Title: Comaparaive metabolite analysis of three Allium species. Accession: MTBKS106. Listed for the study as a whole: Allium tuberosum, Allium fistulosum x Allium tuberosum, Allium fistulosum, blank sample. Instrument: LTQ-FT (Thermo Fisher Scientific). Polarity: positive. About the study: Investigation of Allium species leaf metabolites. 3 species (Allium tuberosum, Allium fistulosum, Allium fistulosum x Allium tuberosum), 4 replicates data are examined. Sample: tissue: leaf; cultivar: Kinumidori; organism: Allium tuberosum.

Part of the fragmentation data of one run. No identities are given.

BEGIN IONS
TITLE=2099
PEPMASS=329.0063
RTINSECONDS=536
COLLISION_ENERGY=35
287.9944 100
252.9507 81
251.0238 50
283.2219 48
310.7953 41
286.0887 39
284.9507 28
268.9449 16
175.0974 15
287.2811 15
300.6953 11
239.0361 9
305.9336 9
267.0730 8
306.7364 7
281.9815 7
202.1497 7
187.1468 6
305.2882 5
176.9734 5
235.1640 4
254.9790 4
257.1481 4
271.2924 4
217.1194 4
299.1122 4
230.2691 4
129.1438 4
232.7586 4
195.1410 3
296.9346 3
248.9454 3
318.1077 3
225.0498 3
99.0362 3
222.7695 3
END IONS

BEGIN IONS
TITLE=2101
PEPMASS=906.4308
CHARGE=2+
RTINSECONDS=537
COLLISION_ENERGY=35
529.2061 100
431.1578 100
429.0269 99
341.1859 94
713.5657 69
861.7559 55
888.4644 53
638.0485 44
708.3867 32
815.8145 30
324.8957 28
415.9026 26
731.7088 24
696.0302 20
859.2742 15
714.1946 15
358.4088 12
END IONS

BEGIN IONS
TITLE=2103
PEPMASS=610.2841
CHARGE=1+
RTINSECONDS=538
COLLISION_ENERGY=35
448.1938 100
397.2456 96
449.1993 26
398.2226 25
577.2775 25
195.1043 16
436.2088 14
365.1819 13
578.4130 10
368.1538 9
236.1979 7
366.2216 6
592.2415 4
434.2010 2
369.2307 2
174.1614 2
192.2015 2
591.1816 2
END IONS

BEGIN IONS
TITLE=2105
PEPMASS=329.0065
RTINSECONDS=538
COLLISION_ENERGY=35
287.9428 100
252.8654 80
250.9028 42
283.2127 36
311.1268 31
286.1677 18
285.1205 18
305.6694 16
268.8654 14
175.0140 13
301.1209 8
284.1569 7
267.0065 7
212.9416 6
238.9793 5
177.2043 5
279.1853 5
245.1154 5
187.1707 4
271.1677 4
292.9984 4
297.8062 4
217.1547 3
169.1020 3
255.1162 3
268.0125 3
210.1349 2
241.0031 2
99.0632 2
END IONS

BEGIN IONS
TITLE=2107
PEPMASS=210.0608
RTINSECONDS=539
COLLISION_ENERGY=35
192.8825 100
174.9306 6
END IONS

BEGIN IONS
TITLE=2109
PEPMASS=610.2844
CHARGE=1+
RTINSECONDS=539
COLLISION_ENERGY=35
448.2171 100
397.2701 98
449.2394 25
398.2628 25
577.3127 24
195.1731 14
436.2802 13
365.2309 11
368.1568 11
578.2571 9
236.2111 7
366.3169 4
592.2819 3
369.3459 3
591.2694 2
224.1794 2
437.3046 2
380.1929 2
336.1953 2
348.2716 2
434.1386 2
END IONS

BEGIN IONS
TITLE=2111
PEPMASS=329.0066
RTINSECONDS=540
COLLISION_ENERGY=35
287.9682 100
252.9468 89
251.0851 44
283.0764 36
305.8065 31
311.1904 28
286.1193 25
285.1116 18
175.1253 16
268.9010 16
187.1352 15
301.1473 11
256.9581 8
299.0377 8
205.1883 6
292.9787 6
99.0095 6
284.3096 5
297.1836 5
251.8495 4
217.0935 4
240.1006 4
271.8936 3
239.1411 3
176.9958 3
234.8766 3
230.9407 3
267.2569 3
254.7941 3
235.9715 3
136.9551 3
176.1436 2
END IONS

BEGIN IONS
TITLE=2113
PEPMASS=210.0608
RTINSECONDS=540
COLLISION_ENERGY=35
192.9189 100
174.9343 5
END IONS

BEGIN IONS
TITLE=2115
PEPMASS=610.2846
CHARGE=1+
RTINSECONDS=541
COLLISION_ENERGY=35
397.2828 100
448.2371 93
577.3090 23
398.2834 22
449.2218 20
195.0977 15
365.2288 12
436.1506 12
368.2128 12
578.3282 9
236.1677 8
366.3108 4
592.3452 3
437.1857 3
434.2587 3
174.1931 2
591.4408 2
380.2683 2
END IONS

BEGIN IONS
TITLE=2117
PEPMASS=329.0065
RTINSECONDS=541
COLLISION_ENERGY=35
288.0118 100
252.9474 96
310.8666 43
251.1551 41
283.2187 40
285.0345 29
268.9425 23
286.0517 20
301.2038 17
286.9602 14
187.1108 12
174.8911 10
320.1719 9
238.9992 8
213.2166 8
311.9395 8
298.8909 8
302.3442 6
256.8801 6
167.1636 5
313.2062 5
265.1909 5
229.0515 5
227.0384 5
178.0712 5
216.2133 5
270.1043 5
177.0158 4
300.0709 4
292.3018 3
98.9300 3
233.2551 3
297.2213 3
181.1136 3
246.2090 3
196.1046 2
END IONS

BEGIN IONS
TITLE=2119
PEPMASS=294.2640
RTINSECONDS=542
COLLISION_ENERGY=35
249.1087 100
275.9888 4
203.9808 2
END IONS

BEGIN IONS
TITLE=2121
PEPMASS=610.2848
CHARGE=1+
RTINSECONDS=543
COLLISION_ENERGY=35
397.2076 100
448.1647 98
398.2275 26
449.2259 25
577.3062 22
436.0898 14
195.1229 14
365.2459 13
368.2155 11
578.3361 10
236.1480 7
366.3376 4
434.1603 4
224.1500 3
591.3298 3
437.1709 3
592.2191 3
174.1616 2
380.2372 2
END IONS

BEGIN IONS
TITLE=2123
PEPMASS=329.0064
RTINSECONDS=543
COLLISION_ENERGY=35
287.8707 100
252.9030 78
250.9619 40
310.9892 37
283.1729 24
285.0059 23
269.0326 18
175.0258 15
305.7327 13
286.0903 13
239.0157 9
300.7431 8
297.3322 8
228.8337 7
293.0999 7
187.0752 7
319.0873 6
302.1962 5
141.0982 5
171.0174 5
282.3192 4
178.9895 4
267.9604 4
255.0627 4
319.8931 4
223.2148 4
177.1046 4
207.2345 4
313.0308 4
309.2010 3
281.0654 3
99.0847 3
240.2215 3
199.1528 3
267.1509 3
216.9542 2
END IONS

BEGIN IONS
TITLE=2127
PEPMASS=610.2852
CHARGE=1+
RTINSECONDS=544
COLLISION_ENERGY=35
397.2748 100
448.2407 99
398.2564 27
449.2271 26
577.2746 24
195.2096 14
436.2868 12
365.1826 12
368.3102 10
578.3337 10
236.1437 7
366.3426 5
437.3453 4
434.2736 3
592.2718 3
224.2232 3
348.1765 2
174.1280 2
369.3502 2
END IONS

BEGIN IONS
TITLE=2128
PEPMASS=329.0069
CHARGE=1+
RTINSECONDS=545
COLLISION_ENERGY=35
287.9478 100
252.9083 81
310.9368 62
250.9883 44
283.1220 35
268.9636 25
285.2005 17
175.0664 15
187.0583 12
99.0192 11
286.2858 10
177.0335 8
305.7928 8
239.1352 8
241.1342 7
300.2024 7
301.0720 7
279.1915 6
314.7960 5
282.2490 5
298.8732 5
217.1472 5
281.1586 4
216.1724 3
257.1650 3
293.2419 3
201.0651 3
202.0806 3
225.0868 3
273.0031 3
271.2860 3
149.1580 2
219.2632 2
232.8569 2
151.0156 2
209.0791 2
END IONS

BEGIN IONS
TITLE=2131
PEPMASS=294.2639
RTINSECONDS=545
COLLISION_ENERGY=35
249.0540 100
247.8486 7
276.0577 6
173.0556 3
265.9271 3
250.1071 2
231.9653 2
251.1462 2
END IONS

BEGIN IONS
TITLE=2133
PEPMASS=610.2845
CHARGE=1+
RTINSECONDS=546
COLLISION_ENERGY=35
448.2144 100
397.2314 96
398.1967 25
577.2670 23
449.2418 21
195.1987 14
436.1392 13
368.1821 12
365.1890 12
578.3022 10
236.2386 7
366.2441 4
437.1800 3
592.2203 3
224.1889 3
434.1820 3
369.2368 3
174.1696 2
413.3370 2
END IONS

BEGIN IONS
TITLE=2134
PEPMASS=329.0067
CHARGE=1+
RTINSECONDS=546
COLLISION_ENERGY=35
287.9055 100
252.9872 78
250.9818 53
311.2082 52
282.9401 30
285.0116 28
310.2454 23
300.8883 23
176.9922 22
187.2265 19
306.1047 16
175.0397 15
285.9911 13
296.9216 12
249.0306 12
268.9429 11
241.1284 11
292.8769 11
243.1686 7
99.0582 6
265.0630 6
272.9216 6
239.0902 5
294.9406 5
267.0432 5
271.2616 5
279.0409 4
216.1055 4
302.7380 4
227.1469 3
185.2364 3
247.1585 3
256.9506 3
319.3714 3
154.9676 3
293.7315 3
END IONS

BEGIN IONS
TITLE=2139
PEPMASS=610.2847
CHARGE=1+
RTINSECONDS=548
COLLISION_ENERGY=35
448.2200 100
397.2533 93
398.3085 24
449.2023 23
577.2330 21
195.0787 14
365.2675 13
436.2297 12
368.2000 9
236.0882 8
578.2498 8
366.3065 4
437.2446 4
434.1851 3
369.2437 3
380.2454 3
592.4647 3
174.1269 2
348.2228 2
591.4288 2
336.2919 2
END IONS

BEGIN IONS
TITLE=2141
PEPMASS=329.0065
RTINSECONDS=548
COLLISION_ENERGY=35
287.9248 100
252.9775 95
251.0412 55
311.1249 41
283.1190 30
285.0704 24
174.9257 21
268.9381 15
306.0432 14
292.9268 14
286.0026 13
310.1349 13
187.0814 12
305.1286 9
255.0825 8
256.7668 7
264.8869 7
297.2920 7
266.9058 6
241.2920 6
176.9158 6
239.0733 6
298.9107 6
302.9290 5
326.1192 4
284.2712 4
211.0010 4
270.0551 4
312.2841 4
223.0365 4
301.0052 4
282.1835 3
163.0219 3
281.0397 3
217.0419 3
259.1376 3
END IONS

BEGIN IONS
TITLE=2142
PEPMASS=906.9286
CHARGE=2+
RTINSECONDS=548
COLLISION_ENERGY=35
441.7822 100
529.1659 81
428.9941 77
624.6236 51
715.1848 48
622.8618 45
340.8654 42
530.6553 30
END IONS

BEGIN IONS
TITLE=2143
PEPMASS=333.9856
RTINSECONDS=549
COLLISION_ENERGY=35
316.0044 100
315.1712 83
318.7066 57
246.0339 50
288.2257 48
249.9656 42
325.1500 37
151.0609 33
271.2660 33
258.8458 21
291.1007 19
223.0130 18
165.1202 17
293.0299 17
244.1598 15
303.7704 14
283.2449 14
262.1334 13
305.3433 13
289.2261 12
231.8762 12
299.3317 11
282.3399 10
290.0357 10
224.2808 9
171.8151 9
170.8497 7
256.3152 7
260.0679 7
199.1483 7
170.0830 7
231.1734 6
247.1866 6
202.0280 6
145.0105 6
254.2108 5
END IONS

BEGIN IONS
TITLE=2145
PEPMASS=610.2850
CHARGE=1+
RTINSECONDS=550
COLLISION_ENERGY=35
448.2094 100
397.2242 95
449.2813 23
398.2147 22
577.3051 22
195.1062 13
436.2120 12
365.2601 11
368.1407 11
578.3008 8
236.1724 7
366.2914 4
369.1462 3
592.2923 3
437.1439 2
337.1570 2
336.2817 2
224.2533 2
404.3543 2
434.1846 2
END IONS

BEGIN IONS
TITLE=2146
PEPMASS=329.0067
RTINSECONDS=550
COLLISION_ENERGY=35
287.9037 100
252.9570 68
250.8916 32
311.2270 27
286.0464 23
283.1835 21
175.0531 20
285.0440 19
268.7771 17
305.8703 16
319.8461 13
187.1555 13
300.8714 7
293.1104 6
266.1813 5
284.3546 5
254.9145 5
297.0390 4
176.9357 4
306.7266 4
223.1902 4
98.9104 4
299.0010 3
239.1975 3
302.8114 3
232.9601 3
205.1180 2
182.9403 2
189.0400 2
204.0450 2
313.9999 2
160.9725 2
END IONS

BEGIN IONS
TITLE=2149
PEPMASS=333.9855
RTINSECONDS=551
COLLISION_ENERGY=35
287.9615 100
315.0969 91
316.1053 69
251.1956 63
223.0653 47
262.0909 39
324.9531 37
151.1109 35
289.0942 32
286.9334 28
245.0720 24
244.0977 22
280.0068 19
292.9906 19
290.0568 18
261.0906 17
228.9892 16
305.8410 14
264.2595 14
207.0649 13
203.0781 12
260.2538 11
199.8851 10
306.9095 10
304.1186 9
224.1261 9
301.0968 9
216.2472 8
330.1184 8
198.8652 8
246.0262 8
319.0347 8
230.9069 7
193.1865 6
265.1737 6
225.9623 6
END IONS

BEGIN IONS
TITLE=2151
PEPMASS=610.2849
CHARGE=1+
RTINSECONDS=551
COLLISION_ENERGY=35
397.2411 100
448.2057 94
398.2300 24
449.1851 22
577.2373 21
195.0414 14
436.1753 13
365.2786 12
368.2409 10
578.2457 9
236.1255 7
366.3305 4
437.2695 3
591.3007 3
224.1786 3
369.2909 3
592.3311 3
434.2910 2
174.2089 2
336.1440 2
END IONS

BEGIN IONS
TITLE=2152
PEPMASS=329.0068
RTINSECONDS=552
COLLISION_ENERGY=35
287.9343 100
252.9590 99
311.1252 56
250.8818 49
283.2058 32
284.9177 32
305.8347 27
175.1194 21
187.1179 20
293.1199 16
286.0650 13
297.2751 11
177.0075 10
300.9101 9
299.1241 8
310.1403 8
197.9550 7
267.1192 6
247.2752 6
256.8113 5
99.0783 5
270.1584 5
262.1693 4
176.1953 4
231.0613 4
249.0128 4
286.8890 4
230.2544 3
241.0122 3
265.0228 3
307.9908 3
265.9794 3
145.1777 3
195.2174 3
135.1802 3
166.0692 3
END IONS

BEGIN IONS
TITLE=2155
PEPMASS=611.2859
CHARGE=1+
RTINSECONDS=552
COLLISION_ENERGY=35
398.2205 100
449.2313 99
397.2474 50
448.1693 40
578.2554 35
399.2198 20
450.3171 19
366.2576 13
437.1675 13
195.0516 12
369.1495 10
579.3872 9
436.3237 8
236.1405 6
196.1555 6
368.1333 6
365.2814 5
593.2306 5
237.2089 4
435.3412 4
592.1544 4
367.1828 3
561.2910 3
174.1353 3
438.2191 3
END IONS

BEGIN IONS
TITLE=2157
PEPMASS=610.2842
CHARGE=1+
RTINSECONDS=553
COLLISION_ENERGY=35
448.1990 100
397.2054 98
577.2689 24
449.2904 23
398.2138 21
195.0931 13
436.2126 13
365.2628 11
368.2336 8
236.2363 8
578.2673 8
366.2565 6
592.2272 3
224.2206 3
434.2714 3
591.2651 2
174.1376 2
369.2729 2
437.2836 2
END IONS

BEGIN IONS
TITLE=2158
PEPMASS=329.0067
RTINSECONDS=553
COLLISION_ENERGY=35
287.9865 100
253.0122 92
311.0294 34
285.0195 27
301.0795 23
251.0740 22
283.1171 21
268.8168 19
293.0457 16
310.2533 15
175.1276 12
305.7663 11
284.1441 10
239.1207 9
187.1911 7
267.0942 6
177.0833 6
297.2145 5
216.0925 5
255.0482 5
299.1211 5
240.9008 4
234.1907 4
257.0734 4
216.9349 4
199.2129 3
214.2252 3
236.8706 3
313.9847 3
317.3231 3
280.9891 3
132.1596 3
273.1283 2
202.9633 2
156.1841 2
END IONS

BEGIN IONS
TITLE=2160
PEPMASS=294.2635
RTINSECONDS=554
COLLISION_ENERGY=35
249.0388 100
248.0950 12
275.9575 9
265.9429 4
173.0478 3
277.1720 3
203.9928 3
251.0208 2
END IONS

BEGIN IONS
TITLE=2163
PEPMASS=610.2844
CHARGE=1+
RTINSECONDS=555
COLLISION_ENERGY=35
448.1883 100
397.2498 87
398.3160 25
449.1843 21
577.2388 19
195.0865 13
436.1544 12
365.2495 11
368.1172 10
578.3129 10
236.1907 8
592.3765 4
434.2181 3
366.2626 3
174.1307 3
437.1349 3
369.3034 3
224.2018 2
336.1434 2
591.3965 2
END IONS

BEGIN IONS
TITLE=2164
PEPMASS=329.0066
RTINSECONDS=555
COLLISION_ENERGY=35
288.0535 100
252.9991 85
311.1544 52
283.2216 49
250.9257 46
310.2036 21
285.1060 18
175.1379 17
286.1165 16
287.2086 16
268.8108 15
293.1377 13
305.8334 12
187.2108 12
284.2972 12
177.1108 11
215.0887 9
222.8699 8
238.9237 7
299.1434 7
241.1846 7
308.1655 6
300.9500 6
270.2529 5
320.1125 5
312.8666 5
244.9931 4
267.1163 4
259.0734 4
214.0656 4
251.8944 4
197.1285 3
229.0754 3
231.0830 3
234.0728 3
306.8084 3
END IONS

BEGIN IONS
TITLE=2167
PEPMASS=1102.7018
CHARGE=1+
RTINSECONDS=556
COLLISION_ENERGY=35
666.3881 100
665.2227 65
1084.5504 49
1044.4961 29
648.3208 21
647.4023 18
485.3330 17
486.3238 12
608.3724 10
892.4369 7
893.3502 7
607.2467 7
339.1735 6
1074.5923 6
487.2899 6
632.2325 5
504.1218 5
834.5378 4
391.2388 4
971.6473 4
746.3765 4
620.5742 3
536.2788 3
891.6332 3
835.3837 3
989.5872 2
357.2374 2
1058.5054 2
779.3840 2
END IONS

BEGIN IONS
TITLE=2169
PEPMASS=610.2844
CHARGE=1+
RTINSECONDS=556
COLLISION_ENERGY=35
397.2801 100
448.2324 97
449.3068 24
398.2623 22
577.2631 22
195.0702 14
436.1904 14
365.2505 11
368.2355 11
236.1677 8
578.2404 7
366.3260 4
434.2762 3
592.2877 3
369.2594 3
224.1327 3
174.1888 3
437.2885 2
591.3294 2
END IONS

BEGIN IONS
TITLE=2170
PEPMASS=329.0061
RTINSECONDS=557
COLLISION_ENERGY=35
287.9351 100
252.9468 95
250.9999 54
311.1972 52
284.9410 41
283.1782 31
175.0048 30
305.7950 24
310.3503 20
285.9512 19
268.7164 13
187.1106 11
257.1051 7
301.1666 6
300.2192 5
293.2509 5
236.7920 5
177.0302 5
297.2270 5
266.1825 5
265.0573 4
269.3274 4
284.2976 4
233.2838 4
255.0214 4
238.8218 4
319.2938 4
224.9898 4
151.1353 3
314.2893 3
137.1321 3
270.2643 3
241.1438 3
205.1651 3
229.2744 3
267.1550 3
END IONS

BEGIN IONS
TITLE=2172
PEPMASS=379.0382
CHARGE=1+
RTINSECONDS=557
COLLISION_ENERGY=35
310.9595 100
309.9757 33
END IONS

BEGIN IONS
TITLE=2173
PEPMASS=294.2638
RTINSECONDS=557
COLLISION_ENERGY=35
249.1086 100
173.0648 3
275.9903 2
END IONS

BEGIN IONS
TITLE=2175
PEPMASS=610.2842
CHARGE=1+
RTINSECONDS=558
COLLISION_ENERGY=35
397.2399 100
448.1511 95
398.2296 23
449.2134 23
577.2769 23
195.0905 14
436.1216 14
368.1464 12
365.2768 11
578.3505 8
236.1239 7
366.2560 4
592.2477 4
437.1703 3
434.2897 3
591.2628 2
348.1797 2
174.1618 2
369.2747 2
END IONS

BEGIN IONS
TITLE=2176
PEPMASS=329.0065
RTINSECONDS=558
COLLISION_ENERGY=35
287.8979 100
253.1180 87
251.0385 57
283.1425 43
284.8658 40
311.0789 37
175.0537 24
305.8463 21
301.0463 19
286.1021 18
269.0372 16
310.2316 11
299.0306 10
267.0933 9
187.1721 8
293.0742 8
239.0148 8
233.9658 7
177.1167 6
213.0142 5
260.2018 5
270.1918 4
280.8871 4
298.3696 4
265.3132 4
113.0899 3
297.3679 3
201.1969 3
255.1889 3
241.2259 3
215.8271 3
215.1846 3
275.0780 3
268.1851 3
115.0153 3
237.1296 3
END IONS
